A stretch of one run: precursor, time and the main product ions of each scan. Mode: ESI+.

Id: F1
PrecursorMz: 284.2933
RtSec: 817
m_z: [93.066, 114.059, 146.931, 154.934, 161.093, 162.004, 163.909, 194.919, 198.922, 214.926, 216.936, 223.983, 244.940, 265.034]
height: [733, 716, 649, 599, 616, 549, 999, 799, 616, 833, 516, 982, 599, 566]

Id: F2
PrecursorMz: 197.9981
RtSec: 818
m_z: [120.955, 138.947, 138.962, 138.989, 140.926, 140.958, 154.966, 156.973, 159.908, 161.131, 162.902, 174.981, 176.974, 183.092]
height: [438, 380, 999, 251, 239, 503, 374, 348, 316, 361, 284, 748, 335, 251]

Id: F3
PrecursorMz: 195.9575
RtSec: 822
m_z: [90.031, 106.994, 120.951, 131.949, 135.936, 138.952, 146.086, 152.958, 155.889, 156.972, 174.973, 175.028, 181.984, 182.896]
height: [468, 243, 540, 387, 396, 351, 396, 126, 288, 999, 405, 468, 450, 315]

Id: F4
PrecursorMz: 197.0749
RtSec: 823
m_z: [120.956, 129.080, 133.099, 138.946, 138.962, 139.948, 140.981, 143.972, 144.921, 156.962, 157.968, 174.968, 176.975, 187.920]
height: [303, 223, 251, 782, 285, 268, 257, 263, 228, 999, 263, 679, 400, 223]

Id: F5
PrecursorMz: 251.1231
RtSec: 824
m_z: [109.094, 130.961, 155.038, 160.941, 169.923, 175.917, 180.920, 185.922, 190.944, 196.914, 198.928, 202.945, 203.058, 234.951]
height: [377, 338, 400, 400, 338, 353, 307, 592, 300, 377, 868, 346, 338, 999]

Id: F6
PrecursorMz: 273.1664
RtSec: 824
m_z: [111.080, 116.934, 118.972, 128.946, 130.932, 136.917, 148.858, 158.923, 183.979, 190.013, 198.929, 234.944, 244.933, 246.934]
height: [348, 312, 473, 437, 348, 321, 303, 330, 348, 303, 500, 999, 606, 410]

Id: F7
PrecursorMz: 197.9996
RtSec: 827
m_z: [65.087, 74.010, 91.052, 117.930, 120.954, 122.945, 138.949, 139.915, 156.968, 157.959, 163.026, 174.974, 176.981, 178.907]
height: [427, 407, 437, 475, 582, 466, 999, 446, 679, 718, 466, 960, 456, 427]

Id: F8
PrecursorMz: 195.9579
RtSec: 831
m_z: [116.986, 118.929, 120.936, 120.952, 134.943, 138.961, 139.071, 147.908, 156.961, 158.890, 169.071, 174.974]
height: [368, 415, 471, 396, 339, 999, 236, 377, 942, 151, 358, 349]

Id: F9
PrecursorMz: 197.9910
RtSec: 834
m_z: [87.940, 106.996, 115.980, 120.953, 121.947, 125.075, 138.949, 138.968, 140.961, 156.963, 157.960, 168.962, 174.971, 176.965]
height: [300, 305, 261, 539, 239, 239, 522, 461, 405, 816, 344, 255, 999, 294]

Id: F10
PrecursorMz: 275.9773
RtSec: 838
m_z: [113.977, 115.069, 115.959, 152.944, 155.916, 162.940, 165.084, 173.937, 174.978, 176.932, 183.908, 191.939, 198.931, 234.946]
height: [504, 434, 626, 424, 454, 414, 454, 696, 999, 444, 807, 515, 989, 777]

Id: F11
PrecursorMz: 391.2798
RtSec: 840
m_z: [149.015, 150.028, 219.089, 221.118, 237.082, 268.917, 268.976, 274.900, 310.911, 328.923, 330.878, 331.219, 333.865, 347.374]
height: [999, 463, 463, 410, 505, 547, 463, 473, 347, 337, 494, 494, 315, 473]

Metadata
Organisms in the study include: Acropora, Porites
Acquired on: maXis
Extract: 70% methanol
Transect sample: E
Method: maXis qTOF positive mode
Setting: Millennium island
Material: coral or algae tissue disc
Project: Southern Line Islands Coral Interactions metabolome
